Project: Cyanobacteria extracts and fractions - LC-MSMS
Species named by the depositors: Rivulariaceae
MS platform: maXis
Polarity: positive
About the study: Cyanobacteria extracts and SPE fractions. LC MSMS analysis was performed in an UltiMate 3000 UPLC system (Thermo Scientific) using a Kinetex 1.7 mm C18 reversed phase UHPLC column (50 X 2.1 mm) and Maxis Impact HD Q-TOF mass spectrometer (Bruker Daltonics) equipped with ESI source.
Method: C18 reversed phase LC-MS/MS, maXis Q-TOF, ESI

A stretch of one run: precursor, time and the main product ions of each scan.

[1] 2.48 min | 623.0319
623.032;100, 558.016;28, 541.007;10, 540.004;81, 478.983;4, 477.985;33, 475.989;17, 457.979;5, 455.983;14, 415.966;11, 413.970;11, 393.963;17, 353.946;4, 351.950;6, 331.943;9, 289.930;5

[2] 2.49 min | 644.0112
644.013;100, 637.989;7, 622.034;7, 603.030;7, 602.084;4, 602.023;56, 582.011;7, 524.788;4, 518.011;5, 456.843;4

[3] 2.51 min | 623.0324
623.032;100, 558.016;25, 541.006;10, 540.004;80, 477.986;30, 475.989;16, 457.979;4, 455.982;14, 415.966;10, 413.970;11, 393.963;18, 353.946;4, 351.951;6, 331.943;9, 289.929;5

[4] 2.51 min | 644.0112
644.011;100, 637.986;5, 622.036;9, 604.042;4, 603.030;11, 602.024;29, 562.011;3, 540.006;3, 538.003;3, 528.837;3, 408.838;4, 327.211;3, 167.977;3, 125.967;3

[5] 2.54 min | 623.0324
623.031;100, 558.015;30, 541.007;10, 540.004;88, 478.984;4, 477.985;32, 475.989;20, 457.979;5, 455.982;16, 415.965;12, 413.970;12, 393.963;19, 353.946;4, 351.951;7, 331.943;10, 289.930;5

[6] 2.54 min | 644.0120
644.012;100, 639.985;5, 637.985;9, 622.024;9, 602.024;50, 591.836;5, 583.016;6, 582.013;10, 541.010;6, 540.003;4, 518.006;7, 456.066;5, 415.969;6, 335.153;4

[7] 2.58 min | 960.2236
645.013;9, 644.012;100, 622.024;7, 357.193;12, 342.193;5, 341.196;26, 340.183;6, 339.184;44

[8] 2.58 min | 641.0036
640.999;34, 603.024;27, 602.023;100, 529.394;11, 515.865;11, 498.789;12, 452.772;11, 288.910;11

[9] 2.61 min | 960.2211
645.015;18, 644.010;100, 622.034;6, 357.191;11, 342.205;6, 341.195;21, 340.191;16, 339.280;4, 339.185;44

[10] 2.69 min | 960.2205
703.348;4, 646.019;5, 645.007;11, 644.013;100, 622.034;9, 357.194;9, 342.197;11, 341.198;26, 340.188;13, 339.180;47, 150.067;5, 90.944;5

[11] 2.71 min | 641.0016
641.002;11, 622.022;16, 603.043;13, 602.023;100, 518.000;22, 322.880;10, 224.915;10

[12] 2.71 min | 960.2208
711.897;5, 645.010;16, 644.012;100, 622.028;10, 616.823;7, 439.255;7, 357.195;13, 342.205;10, 341.196;32, 340.185;23, 339.183;71, 337.153;5, 308.147;5, 90.942;9

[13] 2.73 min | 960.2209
645.010;13, 644.011;100, 622.033;5, 439.251;4, 358.195;7, 357.191;4, 342.196;4, 341.200;16, 340.190;6, 339.181;47, 150.065;4

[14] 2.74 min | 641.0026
622.042;15, 603.024;21, 602.023;100, 576.864;9, 566.460;9, 559.367;11, 517.997;10, 510.220;8, 325.202;10

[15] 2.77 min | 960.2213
645.012;14, 644.009;100, 622.037;5, 386.196;4, 357.197;10, 342.200;5, 341.197;18, 340.187;23, 339.183;55

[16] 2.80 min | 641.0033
641.010;16, 622.020;10, 602.025;100, 601.946;9, 582.022;15, 520.025;12, 518.007;12, 504.895;12, 462.837;9, 357.187;10, 341.795;9

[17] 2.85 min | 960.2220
658.953;5, 645.009;12, 644.013;100, 551.499;5, 386.204;6, 358.189;5, 357.192;19, 343.215;6, 342.205;6, 341.198;28, 340.186;16, 339.184;51, 226.933;7

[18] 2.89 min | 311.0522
171.095;29, 167.063;31, 165.046;33, 157.077;53, 155.061;27, 145.075;41, 143.060;87, 142.052;44, 141.044;32, 131.058;47, 129.042;100, 128.034;46, 123.052;45, 119.056;48, 117.039;41, 105.039;58, 95.054;28, 91.021;56

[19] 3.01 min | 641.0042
641.000;22, 622.028;66, 603.007;21, 602.031;100, 494.812;20, 434.872;21, 323.191;25

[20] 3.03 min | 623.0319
623.032;100, 558.015;28, 541.007;11, 540.004;89, 478.984;4, 477.986;34, 475.990;22, 457.979;6, 455.984;17, 415.966;13, 413.971;13, 393.963;20, 353.946;4, 351.951;8, 331.943;11, 289.930;6, 287.936;4, 269.923;5

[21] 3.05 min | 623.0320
623.032;100, 558.015;26, 541.006;9, 540.004;84, 477.985;30, 475.990;19, 457.980;5, 455.983;16, 415.966;9, 413.970;10, 393.964;18, 353.947;4, 351.950;6, 331.943;8, 290.914;4, 289.931;5

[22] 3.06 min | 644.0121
644.012;100, 639.987;5, 622.025;16, 603.023;11, 602.025;40, 582.027;5, 540.000;9, 518.004;5, 487.157;5, 354.992;5

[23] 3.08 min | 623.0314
623.031;100, 558.016;28, 541.006;9, 540.004;79, 478.984;5, 477.985;31, 475.990;17, 457.978;5, 455.982;15, 415.966;10, 413.971;11, 395.959;4, 393.963;17, 373.955;4, 351.950;7, 331.944;10, 289.931;5

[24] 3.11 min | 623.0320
623.031;100, 558.014;27, 541.007;10, 540.004;78, 477.985;31, 475.989;17, 457.978;4, 455.983;14, 415.967;11, 413.970;11, 395.959;4, 393.963;19, 353.948;4, 351.951;6, 331.944;11, 289.930;6, 287.935;3, 269.922;4

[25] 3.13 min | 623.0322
623.032;100, 558.016;28, 541.007;9, 540.004;86, 477.986;33, 475.990;20, 457.978;5, 455.983;16, 415.967;10, 413.970;13, 393.964;21, 353.947;4, 351.950;8, 331.944;9, 289.929;5

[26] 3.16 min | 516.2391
516.238;100, 508.233;8, 507.732;17, 507.233;25, 494.731;12, 494.223;12, 485.216;9, 458.197;8, 457.701;7, 436.187;10, 435.681;14, 426.676;9, 378.159;7, 355.157;8, 333.144;7, 308.116;52, 295.124;9, 150.066;79

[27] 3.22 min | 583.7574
583.757;27, 558.014;7, 506.219;11, 505.719;20, 505.218;28, 492.204;25, 491.703;65, 491.201;100, 482.699;6, 482.197;8, 433.158;6, 432.661;11, 380.152;4, 308.115;9, 150.066;21

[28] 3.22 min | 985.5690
968.557;37, 967.556;41, 950.546;13, 699.410;20, 466.270;25, 465.264;94, 447.257;12, 387.202;23, 386.199;100, 353.182;19, 352.177;68, 335.169;17, 334.166;81, 209.109;29, 181.112;12, 168.079;20, 150.067;21, 140.080;13

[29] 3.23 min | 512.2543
512.256;100, 507.240;11, 504.247;11, 503.753;14, 503.250;22, 490.743;16, 490.237;14, 435.688;8, 431.698;8, 351.170;12, 342.169;9, 309.119;13, 308.121;19, 286.121;8, 274.127;40, 151.069;9, 150.067;61, 140.078;9

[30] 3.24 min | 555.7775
475.216;23, 417.206;23, 408.206;43, 389.175;47, 295.154;27, 251.123;19, 243.097;30, 223.090;21, 220.115;27, 215.099;64, 170.073;44, 168.079;78, 150.066;100, 140.080;98, 140.045;54, 120.052;19, 112.046;51, 70.028;20

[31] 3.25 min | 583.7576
583.756;64, 558.016;6, 506.721;7, 506.220;25, 505.720;74, 505.217;100, 496.712;6, 492.203;15, 491.703;54, 491.201;72, 447.177;7, 446.675;9, 433.162;6, 432.663;7, 344.133;6, 308.118;11, 150.066;28, 140.081;6

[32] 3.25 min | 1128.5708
1112.565;19, 1111.562;46, 1110.560;76, 574.286;28, 503.226;21, 421.188;26, 420.185;100, 417.208;11, 409.209;21, 408.206;93, 380.210;19, 334.164;15, 326.139;10, 243.095;40, 215.100;15, 168.078;33, 150.067;25, 140.081;15

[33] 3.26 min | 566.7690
453.738;14, 453.238;21, 417.209;14, 408.206;35, 389.174;30, 380.208;15, 334.166;13, 295.154;17, 243.096;27, 220.117;14, 215.099;44, 170.073;26, 168.079;100, 158.058;14, 150.066;94, 140.081;88, 140.044;23, 112.046;29

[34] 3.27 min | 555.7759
476.219;17, 475.718;54, 475.217;100, 466.212;10, 416.675;16, 408.205;12, 389.175;16, 274.130;19, 251.123;11, 243.097;8, 215.100;16, 170.073;10, 168.079;36, 151.070;8, 150.066;54, 140.081;36, 140.045;9, 112.046;13

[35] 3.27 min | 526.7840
425.235;16, 409.203;21, 391.191;66, 384.205;22, 344.696;23, 308.148;22, 295.153;17, 274.130;20, 264.155;16, 225.107;16, 215.120;26, 209.108;15, 197.108;26, 181.112;28, 150.066;100, 142.060;74, 136.086;53, 114.062;37

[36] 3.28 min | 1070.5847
1054.579;7, 1053.576;21, 1052.574;33, 893.485;5, 844.451;7, 550.287;16, 469.243;12, 409.202;10, 391.189;9, 387.203;22, 386.200;100, 384.205;15, 292.152;7, 215.121;13, 210.113;4, 209.109;36, 181.112;16, 150.066;17

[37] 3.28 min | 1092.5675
1092.569;100, 1076.569;1, 1075.542;1, 1074.566;1, 936.495;1, 935.477;3, 934.480;11, 933.478;15, 555.260;1, 554.767;3, 475.719;1, 475.219;1

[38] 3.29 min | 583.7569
583.755;32, 508.226;4, 506.724;5, 506.220;22, 505.719;65, 505.218;100, 496.715;4, 496.214;7, 491.700;6, 491.204;11, 455.680;4, 447.177;4, 446.676;8, 344.134;5, 308.117;8, 150.066;22

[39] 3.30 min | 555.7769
475.716;34, 475.217;74, 417.204;22, 408.208;25, 389.173;25, 295.152;13, 274.130;21, 251.124;17, 243.095;14, 220.114;13, 215.099;34, 170.074;26, 168.079;76, 150.066;91, 140.080;100, 140.046;16, 112.047;17, 70.029;13

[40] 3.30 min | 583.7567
583.756;26, 558.013;7, 506.720;5, 506.221;19, 505.720;58, 505.217;100, 496.717;4, 496.214;10, 491.698;10, 491.207;10, 474.207;5, 447.178;5, 446.680;9, 393.657;5, 344.138;7, 308.114;9, 150.066;23, 140.080;6

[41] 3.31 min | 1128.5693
1112.563;13, 1111.561;36, 1110.553;58, 868.445;12, 703.342;9, 574.286;28, 503.225;24, 421.190;29, 420.184;100, 409.209;21, 408.207;75, 334.164;21, 251.124;13, 243.096;34, 215.099;17, 168.079;44, 150.066;27, 140.080;13

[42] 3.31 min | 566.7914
453.743;12, 417.209;15, 409.209;13, 391.191;15, 389.175;19, 295.154;13, 243.097;33, 220.115;18, 215.099;46, 186.091;28, 170.075;51, 168.079;39, 150.066;100, 142.060;34, 140.081;63, 120.052;15, 114.061;13, 70.028;13

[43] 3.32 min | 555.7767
475.714;34, 475.215;98, 389.175;31, 308.115;25, 306.131;20, 274.130;26, 251.123;24, 215.097;34, 170.074;41, 169.084;22, 168.080;63, 151.069;20, 150.066;100, 140.080;84, 140.046;18, 120.052;17, 112.046;27, 70.028;23

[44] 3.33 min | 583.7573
583.756;35, 558.015;17, 506.216;15, 505.720;34, 505.215;100, 500.206;8, 492.200;7, 491.699;29, 491.201;27, 482.194;6, 446.680;17, 417.206;6, 393.144;5, 308.117;11, 168.079;10, 151.067;7, 150.065;29, 140.083;20

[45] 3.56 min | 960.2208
645.015;8, 644.012;100, 622.035;9, 552.801;5, 357.192;12, 341.199;22, 340.191;13, 339.181;51, 158.939;5

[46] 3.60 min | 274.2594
274.259;100, 257.256;6, 256.250;12, 231.225;2, 230.228;2, 212.216;3, 158.903;4, 156.866;2, 140.890;3, 106.056;8, 102.939;2, 102.058;2, 99.954;4, 88.043;8, 84.926;7, 70.027;3

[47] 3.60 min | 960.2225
645.023;19, 644.011;100, 622.018;5, 357.192;9, 343.220;5, 342.203;8, 341.202;30, 340.193;10, 339.184;63, 226.933;13, 158.940;4

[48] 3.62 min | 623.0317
623.032;100, 559.017;3, 558.015;26, 541.006;10, 540.004;84, 478.984;4, 477.985;33, 475.990;19, 457.979;5, 455.983;17, 415.967;12, 413.971;13, 393.963;18, 353.946;4, 351.950;7, 333.938;3, 331.944;10, 289.930;4

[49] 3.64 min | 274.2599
274.260;100, 257.250;3, 256.246;21, 230.231;4, 212.928;3, 212.216;2, 210.934;3, 196.909;2, 194.916;4, 192.922;2, 176.917;5, 174.879;2, 166.815;2, 160.899;2, 106.055;10, 102.060;2, 88.042;6, 84.927;4

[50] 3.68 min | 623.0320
623.032;100, 558.016;25, 541.006;10, 540.004;83, 478.984;4, 477.986;32, 475.991;20, 457.981;5, 455.984;15, 415.965;11, 413.970;10, 395.959;4, 393.964;18, 373.957;4, 351.949;6, 331.944;11, 289.931;6

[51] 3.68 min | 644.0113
644.010;100, 604.034;6, 603.033;10, 602.021;26, 516.805;5, 500.862;6, 448.826;5

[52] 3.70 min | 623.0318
623.031;100, 558.015;27, 541.006;9, 540.004;86, 477.985;31, 475.990;18, 457.979;4, 455.984;18, 415.965;11, 413.970;11, 393.963;18, 353.945;4, 351.951;6, 331.944;10, 289.929;7, 269.922;4

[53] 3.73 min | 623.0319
623.032;100, 558.015;27, 541.006;8, 540.004;87, 477.985;32, 475.989;20, 457.979;5, 455.983;17, 415.967;11, 413.971;12, 395.959;4, 393.963;20, 353.946;4, 351.951;7, 331.942;12, 329.947;4, 289.930;6, 269.922;4

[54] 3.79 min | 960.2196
645.015;13, 644.012;100, 622.029;8, 358.198;4, 342.195;6, 341.194;19, 340.183;10, 339.182;39, 90.945;5

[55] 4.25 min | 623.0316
623.031;100, 558.015;29, 541.007;11, 540.004;84, 478.982;4, 477.985;33, 475.989;19, 457.977;5, 455.983;17, 415.966;13, 413.969;11, 393.963;21, 351.952;7, 331.943;10, 289.930;6, 269.923;5

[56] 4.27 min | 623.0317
623.032;100, 558.015;28, 541.005;8, 540.004;80, 477.985;32, 475.990;16, 457.978;5, 455.983;14, 415.966;11, 413.970;10, 395.958;4, 393.963;18, 373.954;4, 351.951;8, 333.939;4, 331.943;9, 291.925;4, 289.930;6

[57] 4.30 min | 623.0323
623.032;100, 558.015;30, 541.007;9, 540.004;89, 477.985;33, 475.989;22, 457.979;6, 455.982;17, 415.966;12, 413.970;14, 395.960;5, 393.963;22, 353.946;4, 351.950;8, 331.943;10, 329.949;4, 291.926;4, 289.930;7

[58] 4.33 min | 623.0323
623.032;100, 558.015;26, 541.007;10, 540.004;80, 477.985;31, 475.989;16, 457.981;5, 455.982;16, 415.966;11, 413.971;12, 393.963;18, 373.955;4, 351.951;7, 331.943;8, 289.930;6

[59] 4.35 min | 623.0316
623.032;100, 558.015;26, 541.006;10, 540.004;85, 477.985;28, 475.989;17, 457.978;5, 455.983;16, 415.966;11, 413.970;13, 393.963;20, 353.945;5, 351.950;7, 331.943;11, 290.915;4, 289.929;5, 287.935;4

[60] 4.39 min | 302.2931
302.293;100, 285.286;7, 284.284;13, 258.266;5, 252.955;3, 236.914;3, 234.916;3, 222.870;3, 220.924;3, 200.129;3, 176.914;3, 148.986;3, 134.898;3, 128.927;3, 106.056;4, 102.061;6, 88.042;10, 81.037;3

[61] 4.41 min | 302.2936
302.292;100, 285.282;3, 284.282;14, 258.260;4, 171.092;3, 161.073;3, 150.981;3, 148.987;4, 147.090;2, 106.057;7, 102.061;4, 93.039;3, 88.042;12, 84.925;4

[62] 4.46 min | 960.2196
804.805;6, 645.010;8, 644.010;100, 622.045;8, 357.190;9, 342.202;7, 341.197;19, 340.876;5, 340.186;11, 339.183;38

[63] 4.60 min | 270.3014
270.302;100, 187.204;4, 186.199;35, 184.185;4, 114.888;2, 102.095;2, 97.959;2, 84.927;2

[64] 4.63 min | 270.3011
270.301;100, 187.204;2, 186.201;30, 184.184;3, 102.097;3

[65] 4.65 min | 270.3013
270.301;100, 187.205;2, 186.201;35, 184.187;2, 102.095;5, 84.927;2

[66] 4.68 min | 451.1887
447.178;6, 446.189;8, 424.173;11, 423.166;58, 422.132;6, 421.129;26, 407.152;9, 406.166;15, 405.155;100, 388.146;12, 387.145;36, 385.103;6, 383.090;18, 381.076;8, 369.130;25, 363.059;6, 352.120;8, 351.120;25

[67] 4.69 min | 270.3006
270.301;100, 187.205;3, 186.201;34, 184.186;4, 130.975;2

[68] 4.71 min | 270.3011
270.302;100, 198.915;2, 187.205;3, 186.201;29, 184.185;3, 174.883;3, 156.865;2, 102.098;3, 83.015;2

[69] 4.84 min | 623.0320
623.032;100, 558.014;25, 541.007;9, 540.004;81, 477.985;30, 475.989;17, 457.976;5, 455.983;14, 415.966;11, 413.970;12, 393.963;17, 353.945;4, 351.951;7, 331.943;9, 289.931;6

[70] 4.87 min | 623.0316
623.032;100, 558.015;26, 541.007;10, 540.004;79, 477.986;29, 475.990;18, 457.978;4, 455.984;16, 415.966;11, 413.970;11, 393.963;18, 373.956;4, 353.946;4, 351.949;5, 331.942;8, 289.930;5

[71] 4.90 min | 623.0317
623.031;100, 558.015;26, 541.006;10, 540.003;83, 478.983;4, 477.985;29, 475.989;19, 457.978;5, 455.983;15, 415.965;11, 413.971;12, 395.959;4, 393.962;19, 351.950;8, 333.940;4, 331.943;11, 289.929;5, 269.923;4

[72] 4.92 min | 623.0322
623.032;100, 558.015;30, 541.009;11, 540.004;92, 478.983;5, 477.985;33, 475.989;21, 457.977;5, 455.982;18, 415.966;13, 413.970;12, 395.959;4, 393.963;22, 353.945;5, 351.950;8, 331.943;11, 291.926;4, 289.931;6

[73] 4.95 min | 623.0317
623.031;100, 558.015;28, 541.006;9, 540.004;82, 477.984;31, 475.989;19, 457.979;7, 455.983;15, 415.966;11, 413.970;12, 395.959;4, 393.964;18, 353.946;4, 351.951;6, 331.944;9, 289.929;6, 287.934;4, 269.923;4

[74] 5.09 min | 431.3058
413.294;7, 395.288;11, 326.258;8, 298.262;17, 281.253;6, 280.250;38, 252.223;5, 251.222;23, 233.209;13, 163.048;12, 146.039;6, 145.035;100, 135.089;5, 116.005;25, 111.087;4, 106.019;50, 97.071;6, 83.051;4
